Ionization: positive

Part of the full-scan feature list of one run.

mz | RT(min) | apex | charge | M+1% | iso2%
383.846 | 0.09 | 3.5e1 | - | - | -
149.937 | 0.10 | 5.4e1 | - | - | -
386.838 | 0.10 | 3.5e1 | - | - | -
223.064 | 0.11 | 3.7e1 | - | - | -
116.956 | 0.14 | 3.8e1 | - | - | -
114.957 | 0.16 | 7.1e1 | - | - | -
182.962 | 0.20 | 6.6e1 | - | - | -
116.954 | 0.21 | 4.3e1 | - | - | -
384.842 | 0.23 | 4.3e1 | - | - | -
382.836 | 0.25 | 4.5e1 | - | - | -
182.964 | 0.30 | 7.3e1 | - | - | -
386.842 | 0.30 | 3.6e1 | - | - | -
384.845 | 0.30 | 3.6e1 | - | - | -
382.843 | 0.31 | 4.0e1 | - | - | -
383.837 | 0.32 | 4.1e1 | - | - | -
385.835 | 0.36 | 3.7e1 | - | - | -
149.933 | 0.40 | 5.3e1 | - | - | -
382.844 | 0.41 | 4.5e1 | - | - | -
297.079 | 0.42 | 7.0e1 | - | - | -
384.842 | 0.43 | 3.9e1 | - | - | -
281.052 | 0.44 | 5.0e1 | - | - | -
223.067 | 0.44 | 3.5e1 | - | - | -
117.961 | 0.46 | 8.1e1 | - | - | -
147.954 | 0.47 | 4.1e1 | - | - | -
128.953 | 0.51 | 4.9e1 | - | - | -
182.964 | 0.53 | 7.2e1 | - | - | -
147.935 | 0.53 | 5.8e1 | - | - | -
380.841 | 0.54 | 3.9e1 | - | - | -
137.967 | 0.56 | 4.4e1 | - | - | -
383.840 | 0.57 | 3.9e1 | - | - | -
139.989 | 0.57 | 7.3e1 | - | - | -
140.953 | 0.57 | 4.7e1 | - | - | -
177.053 | 0.57 | 3.9e1 | - | - | -
147.939 | 0.58 | 6.3e1 | - | - | -
384.836 | 0.58 | 3.9e1 | - | - | -
223.062 | 0.59 | 3.7e1 | - | - | -
117.962 | 0.62 | 6.6e1 | - | - | -
382.842 | 0.62 | 3.6e1 | - | - | -
185.987 | 0.63 | 3.3e1 | - | - | -
281.051 | 0.64 | 5.1e1 | - | - | -
142.993 | 0.65 | 6.7e1 | - | - | -
297.084 | 0.66 | 8.5e1 | - | - | -
188.919 | 0.68 | 6.3e1 | - | - | -
318.875 | 0.69 | 8.0e1 | - | - | -
302.899 | 0.69 | 7.9e1 | - | - | -
429.853 | 0.69 | 5.8e1 | - | - | -
415.874 | 0.70 | 6.2e1 | - | - | -
170.066 | 0.70 | 5.8e1 | - | - | -
562.817 | 0.71 | 9.1e1 | - | - | -
314.919 | 0.71 | 7.5e1 | - | - | -
100.030 | 0.71 | 5.3e1 | - | - | -
584.811 | 0.71 | 4.7e1 | - | - | -
284.920 | 0.71 | 4.6e1 | - | - | -
577.826 | 0.71 | 4.4e1 | - | - | -
578.803 | 0.72 | 8.4e1 | - | - | -
645.802 | 0.72 | 7.3e1 | - | - | -
332.892 | 0.72 | 6.0e1 | - | - | -
624.802 | 0.72 | 5.7e1 | - | - | -
694.781 | 0.72 | 5.3e1 | - | - | -
626.809 | 0.72 | 5.2e1 | - | - | -
226.991 | 0.72 | 4.9e1 | - | - | -
700.776 | 0.72 | 4.8e1 | - | - | -
152.038 | 0.72 | 4.7e1 | - | - | -
560.829 | 0.73 | 9.1e1 | - | - | -
689.787 | 0.73 | 8.8e1 | - | - | -
711.772 | 0.73 | 7.8e1 | 2 | 59 | -
660.807 | 0.73 | 7.8e1 | - | - | -
697.783 | 0.73 | 7.6e1 | - | - | -
530.858 | 0.73 | 6.9e1 | - | - | -
284.927 | 0.73 | 6.0e1 | - | - | -
633.802 | 0.73 | 5.7e1 | - | - | -
258.995 | 0.73 | 5.7e1 | - | - | -
884.717 | 0.73 | 5.1e1 | - | - | -
844.723 | 0.73 | 5.1e1 | - | - | -
862.742 | 0.73 | 4.6e1 | - | - | -
681.790 | 0.73 | 4.6e1 | - | - | -
691.782 | 0.73 | 4.6e1 | - | - | -
568.816 | 0.73 | 3.6e1 | - | - | -
430.859 | 0.74 | 1.1e2 | - | - | -
646.797 | 0.74 | 8.1e1 | - | - | -
145.019 | 0.74 | 7.7e1 | - | - | -
640.800 | 0.74 | 7.0e1 | - | - | -
777.750 | 0.74 | 6.7e1 | - | - | -
258.999 | 0.74 | 6.5e1 | - | - | -
548.822 | 0.74 | 6.3e1 | - | - | -
781.748 | 0.74 | 6.0e1 | - | - | -
813.747 | 0.74 | 5.6e1 | - | - | -
771.754 | 0.74 | 5.3e1 | - | - | -
789.763 | 0.74 | 5.3e1 | - | - | -
748.768 | 0.74 | 5.3e1 | - | - | -
897.721 | 0.74 | 5.2e1 | - | - | -
829.742 | 0.74 | 5.2e1 | - | - | -
803.753 | 0.74 | 5.0e1 | - | - | -
842.729 | 0.74 | 4.9e1 | - | - | -
914.702 | 0.74 | 4.8e1 | - | - | -
616.829 | 0.74 | 4.6e1 | - | - | -
958.691 | 0.74 | 4.5e1 | - | - | -
695.791 | 0.74 | 4.1e1 | - | - | -
743.758 | 0.74 | 3.9e1 | - | - | -
625.806 | 0.74 | 3.7e1 | - | - | -
662.789 | 0.74 | 1.3e2 | - | - | -
576.828 | 0.74 | 1.2e2 | - | - | -
426.901 | 0.74 | 1.1e2 | - | - | -
243.015 | 0.74 | 1.1e2 | - | - | -
832.743 | 0.74 | 1.0e2 | - | - | -
346.886 | 0.74 | 9.9e1 | - | - | -
706.780 | 0.74 | 9.8e1 | - | - | -
848.729 | 0.74 | 9.8e1 | - | - | -
661.780 | 0.74 | 9.2e1 | - | - | -
818.735 | 0.74 | 9.2e1 | - | - | -
690.788 | 0.74 | 9.1e1 | - | - | -
399.903 | 0.74 | 8.9e1 | - | - | -
687.803 | 0.74 | 8.2e1 | - | - | -
532.829 | 0.74 | 8.2e1 | - | - | -
696.778 | 0.74 | 8.0e1 | - | - | -
819.743 | 0.74 | 7.8e1 | - | - | -
632.801 | 0.74 | 7.8e1 | - | - | -
170.068 | 0.74 | 7.5e1 | - | - | -
559.845 | 0.74 | 7.4e1 | - | - | -
754.762 | 0.74 | 7.1e1 | - | - | -
761.755 | 0.74 | 7.1e1 | - | - | -
663.782 | 0.74 | 7.0e1 | - | - | -
589.308 | 0.74 | 6.6e1 | - | - | -
631.794 | 0.74 | 6.6e1 | - | - | -
581.816 | 0.74 | 6.6e1 | - | - | -
755.765 | 0.74 | 6.1e1 | - | - | -
849.721 | 0.74 | 6.1e1 | - | - | -
647.793 | 0.74 | 6.0e1 | - | - | -
680.782 | 0.74 | 5.9e1 | - | - | -
655.294 | 0.74 | 5.8e1 | - | - | -
892.715 | 0.74 | 5.8e1 | - | - | -
828.733 | 0.74 | 5.7e1 | - | - | -
699.774 | 0.74 | 5.3e1 | - | - | -
582.818 | 0.74 | 5.2e1 | - | - | -
821.724 | 0.74 | 5.2e1 | - | - | -
663.290 | 0.74 | 4.9e1 | - | - | -
876.725 | 0.74 | 4.8e1 | - | - | -
102.973 | 0.74 | 4.6e1 | - | - | -
590.315 | 0.74 | 4.5e1 | - | - | -
348.867 | 0.75 | 1.2e2 | - | - | -
215.924 | 0.75 | 1.1e2 | - | - | -
528.856 | 0.75 | 1.1e2 | - | - | -
653.781 | 0.75 | 1.0e2 | 2 | 47 | -
671.801 | 0.75 | 9.9e1 | - | - | -
255.945 | 0.75 | 8.2e1 | - | - | -
735.746 | 0.75 | 7.1e1 | - | - | -
126.994 | 0.75 | 7.1e1 | - | - | -
110.264 | 0.75 | 6.7e1 | - | - | -
918.702 | 0.75 | 6.5e1 | - | - | -
523.821 | 0.75 | 6.4e1 | - | - | -
713.765 | 0.75 | 6.1e1 | - | - | -
649.792 | 0.75 | 5.8e1 | - | - | -
707.770 | 0.75 | 5.8e1 | - | - | -
823.720 | 0.75 | 5.6e1 | - | - | -
583.804 | 0.75 | 5.3e1 | - | - | -
885.719 | 0.75 | 4.8e1 | - | - | -
831.728 | 0.75 | 4.6e1 | - | - | -
679.779 | 0.75 | 4.4e1 | - | - | -
384.926 | 0.75 | 4.1e1 | - | - | -
815.730 | 0.75 | 3.9e1 | - | - | -
232.929 | 0.76 | 7.9e1 | - | - | -
129.981 | 0.76 | 6.6e1 | - | - | -
822.730 | 0.76 | 5.1e1 | - | - | -
708.752 | 0.77 | 1.3e2 | - | - | -
656.768 | 0.77 | 1.1e2 | - | - | -
657.782 | 0.77 | 7.8e1 | - | - | -
836.727 | 0.77 | 7.6e1 | - | - | -
229.894 | 0.77 | 6.6e1 | - | - | -
795.720 | 0.77 | 6.0e1 | - | - | -
539.795 | 0.77 | 4.4e1 | - | - | -
734.739 | 0.78 | 1.3e2 | - | - | -
714.748 | 0.78 | 8.1e1 | - | - | -
839.709 | 0.78 | 5.9e1 | - | - | -
782.729 | 0.79 | 6.0e1 | - | - | -
648.771 | 0.79 | 1.2e2 | - | - | -
574.753 | 0.80 | 1.1e2 | - | - | -
1299.480 | 0.81 | 6.8e1 | - | - | -
1178.510 | 0.81 | 6.8e1 | - | - | -
855.626 | 0.82 | 1.1e2 | - | - | -
776.671 | 0.82 | 8.2e1 | - | - | -
653.712 | 0.83 | 1.2e2 | - | - | -
671.692 | 0.83 | 8.4e1 | - | - | -
388.829 | 0.83 | 8.2e1 | - | - | -
716.704 | 0.83 | 7.5e1 | - | - | -
491.775 | 0.83 | 7.0e1 | - | - | -
848.586 | 0.83 | 6.9e1 | - | - | -
711.657 | 0.83 | 5.2e1 | - | - | -
126.999 | 0.84 | 9.2e1 | - | - | -
406.803 | 0.84 | 7.4e1 | - | - | -
279.046 | 0.84 | 5.0e1 | - | - | -
185.032 | 0.85 | 6.0e1 | - | - | -
791.717 | 0.85 | 4.9e1 | - | - | -
483.912 | 0.85 | 4.0e1 | - | - | -
426.794 | 0.85 | 3.5e1 | - | - | -
105.112 | 0.85 | 1.1e2 | - | - | -
120.066 | 0.85 | 9.6e1 | - | - | -
102.055 | 0.85 | 7.7e1 | - | - | -
526.816 | 0.85 | 6.6e1 | - | - | -
382.962 | 0.85 | 6.0e1 | - | - | -
627.773 | 0.85 | 5.7e1 | - | - | -
